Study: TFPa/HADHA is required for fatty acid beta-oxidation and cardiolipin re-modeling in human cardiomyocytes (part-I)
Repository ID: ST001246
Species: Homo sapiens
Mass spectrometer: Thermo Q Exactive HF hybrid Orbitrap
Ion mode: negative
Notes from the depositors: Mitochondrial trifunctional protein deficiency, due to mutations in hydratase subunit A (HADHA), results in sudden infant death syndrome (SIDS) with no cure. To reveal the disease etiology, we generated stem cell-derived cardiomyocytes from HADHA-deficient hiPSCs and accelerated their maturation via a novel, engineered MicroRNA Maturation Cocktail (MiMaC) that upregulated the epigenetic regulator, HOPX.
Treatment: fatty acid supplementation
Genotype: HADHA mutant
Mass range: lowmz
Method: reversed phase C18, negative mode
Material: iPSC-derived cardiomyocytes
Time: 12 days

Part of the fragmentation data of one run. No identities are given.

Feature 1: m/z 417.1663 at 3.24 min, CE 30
(218.698 100) / (218.719 71) / (378.836 61) / (105.532 49) / (173.060 45) / (126.229 45)

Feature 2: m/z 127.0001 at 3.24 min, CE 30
(100.941 100) / (92.829 96)

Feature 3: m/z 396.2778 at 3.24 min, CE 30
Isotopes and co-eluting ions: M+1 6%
(213.740 100) / (76.507 14) / (81.313 12) / (96.244 12) / (85.238 12)

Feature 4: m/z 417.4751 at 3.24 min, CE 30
(217.546 100) / (217.569 86) / (312.039 54) / (264.401 51) / (384.590 51) / (302.613 50) /
(261.589 47) / (252.854 47)

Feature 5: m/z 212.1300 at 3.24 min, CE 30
(148.112 100) / (146.097 47) / (141.001 33) / (92.049 29) / (136.043 23) / (156.011 20)

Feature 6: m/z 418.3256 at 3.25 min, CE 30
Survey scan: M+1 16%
(213.995 100) / (175.880 16) / (391.385 16) / (119.137 15) / (288.830 15) / (134.882 15)

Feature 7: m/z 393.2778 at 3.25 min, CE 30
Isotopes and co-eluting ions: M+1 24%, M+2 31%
(178.145 100) / (217.913 85) / (223.804 82) / (91.014 77)

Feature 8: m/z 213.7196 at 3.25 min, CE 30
(148.112 100) / (146.097 51) / (92.049 35) / (142.996 30) / (138.038 21) / (158.007 19) /
(150.119 11) / (136.022 6)

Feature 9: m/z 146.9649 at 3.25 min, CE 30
(143.827 100)

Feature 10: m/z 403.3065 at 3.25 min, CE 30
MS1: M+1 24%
(217.942 100) / (72.743 55) / (104.070 55) / (183.647 51) / (142.285 48) / (261.131 46)

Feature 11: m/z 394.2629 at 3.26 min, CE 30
(220.679 100) / (284.212 65) / (243.873 63) / (95.403 62) / (200.753 60)

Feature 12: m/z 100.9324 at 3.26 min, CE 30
(100.932 100) / (99.925 63)

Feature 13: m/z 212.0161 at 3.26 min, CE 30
(148.112 100) / (146.097 50) / (141.000 33) / (92.049 32) / (136.043 21) / (156.011 20)

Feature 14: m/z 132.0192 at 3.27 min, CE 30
(77.013 100) / (91.029 93)

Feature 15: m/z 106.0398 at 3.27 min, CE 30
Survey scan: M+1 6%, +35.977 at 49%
(106.040 100) / (102.942 3) / (89.716 2)

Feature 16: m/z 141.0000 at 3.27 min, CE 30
(141.019 100) / (141.044 31)

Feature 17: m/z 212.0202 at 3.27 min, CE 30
(148.112 100) / (146.097 45) / (141.000 30) / (92.049 27) / (136.043 21) / (156.011 19)

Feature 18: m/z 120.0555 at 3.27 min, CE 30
(120.056 100) / (105.080 6) / (79.029 6) / (86.013 5)

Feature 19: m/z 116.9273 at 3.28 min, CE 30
(116.927 100) / (99.925 20) / (90.008 1)

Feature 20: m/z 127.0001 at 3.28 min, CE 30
(116.858 100) / (89.508 100) / (72.713 96) / (77.405 92) / (97.405 92) / (110.814 74)

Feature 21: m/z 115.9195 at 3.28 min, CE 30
(115.920 100) / (89.013 52) / (99.924 29)

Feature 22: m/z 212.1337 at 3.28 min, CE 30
(148.112 100) / (146.097 47) / (141.001 30) / (92.049 30) / (136.043 23) / (156.012 21)

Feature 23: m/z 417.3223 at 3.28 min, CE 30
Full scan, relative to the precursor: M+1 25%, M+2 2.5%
(220.137 100) / (193.539 70) / (296.024 67) / (138.936 65)

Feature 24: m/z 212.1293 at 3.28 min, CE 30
(148.112 100) / (146.096 44) / (141.000 33) / (92.049 27) / (136.043 22) / (156.011 19)

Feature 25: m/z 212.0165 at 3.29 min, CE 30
(148.112 100) / (146.096 45) / (141.000 32) / (92.049 31) / (136.043 23) / (156.011 19) /
(212.014 6) / (134.027 6)

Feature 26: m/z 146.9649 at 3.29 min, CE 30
(72.014 100) / (84.729 95) / (76.630 88) / (142.115 87) / (82.337 87)

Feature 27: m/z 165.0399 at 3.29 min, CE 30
(149.009 100) / (165.040 34) / (74.990 3) / (121.028 3)

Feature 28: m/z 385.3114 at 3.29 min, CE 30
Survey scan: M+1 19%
(385.311 100) / (220.349 2) / (116.769 2) / (81.784 2) / (112.135 2) / (310.854 2) /
(108.151 2)

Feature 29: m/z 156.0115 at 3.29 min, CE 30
(156.012 100) / (92.049 39) / (78.972 2) / (129.045 1)

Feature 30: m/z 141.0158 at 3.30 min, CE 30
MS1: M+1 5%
(141.019 100) / (124.334 26) / (138.645 23) / (79.669 22)

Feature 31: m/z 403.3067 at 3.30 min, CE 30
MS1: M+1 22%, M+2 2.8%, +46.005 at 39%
(403.310 100) / (213.969 65) / (116.971 11) / (209.022 11) / (212.946 11) / (100.007 10) /
(258.149 9) / (84.014 9)

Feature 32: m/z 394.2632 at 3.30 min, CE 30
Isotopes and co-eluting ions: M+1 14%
(219.283 100) / (385.931 58) / (70.212 52)

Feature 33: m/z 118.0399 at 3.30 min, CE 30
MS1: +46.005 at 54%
(118.040 100) / (91.029 54) / (100.924 42)

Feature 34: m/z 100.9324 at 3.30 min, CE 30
(100.932 100) / (99.925 73)

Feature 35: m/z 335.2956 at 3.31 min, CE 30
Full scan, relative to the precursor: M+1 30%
(335.296 100) / (265.048 4) / (219.148 1) / (170.894 1)

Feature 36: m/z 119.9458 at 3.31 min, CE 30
(120.056 100) / (120.019 12) / (120.028 7) / (119.048 6)

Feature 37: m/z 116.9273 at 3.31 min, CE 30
(116.927 100) / (99.925 24) / (90.008 2) / (89.012 1) / (71.103 1)

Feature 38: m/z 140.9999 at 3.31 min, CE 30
(97.235 100) / (123.683 80) / (105.868 72) / (74.705 67)

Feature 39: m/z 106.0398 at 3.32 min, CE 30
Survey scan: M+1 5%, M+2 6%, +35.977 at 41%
(106.040 100) / (71.981 2) / (85.738 2) / (84.351 2)

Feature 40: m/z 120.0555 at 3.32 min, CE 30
(120.056 100) / (79.949 5)

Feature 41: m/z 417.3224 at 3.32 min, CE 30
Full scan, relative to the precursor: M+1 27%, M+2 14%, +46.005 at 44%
(335.297 100) / (218.712 84) / (155.244 32) / (230.523 25) / (87.932 25)

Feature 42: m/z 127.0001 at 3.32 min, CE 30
(99.468 100)

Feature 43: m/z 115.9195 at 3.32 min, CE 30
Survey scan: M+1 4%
(115.920 100) / (89.013 63) / (99.925 21)

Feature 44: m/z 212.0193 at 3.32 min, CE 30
(148.112 100) / (146.096 45) / (141.000 29) / (92.049 29) / (136.043 22) / (156.012 20)

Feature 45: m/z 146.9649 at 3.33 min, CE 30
(86.874 100) / (123.704 90) / (119.131 84) / (107.821 82) / (97.333 74) / (74.545 70)

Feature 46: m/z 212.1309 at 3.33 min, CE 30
(148.112 100) / (146.097 41) / (141.001 31) / (92.049 26) / (136.043 23) / (156.011 18)

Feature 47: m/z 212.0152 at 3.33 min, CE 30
(148.112 100) / (146.097 43) / (141.000 32) / (92.049 27) / (156.011 21) / (136.043 19)

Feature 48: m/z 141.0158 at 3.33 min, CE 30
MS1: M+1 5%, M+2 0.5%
(141.020 100) / (81.415 54) / (70.879 54) / (85.176 53) / (79.441 52)

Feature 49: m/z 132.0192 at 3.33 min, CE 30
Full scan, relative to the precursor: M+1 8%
(77.013 100) / (91.029 44) / (132.019 21)

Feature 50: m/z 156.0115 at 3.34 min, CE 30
(156.012 100) / (92.049 40) / (129.044 2) / (79.980 1)

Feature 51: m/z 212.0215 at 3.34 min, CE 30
(148.112 100) / (146.096 43) / (141.000 32) / (92.049 27) / (136.043 22) / (156.012 20) /
(134.027 6)
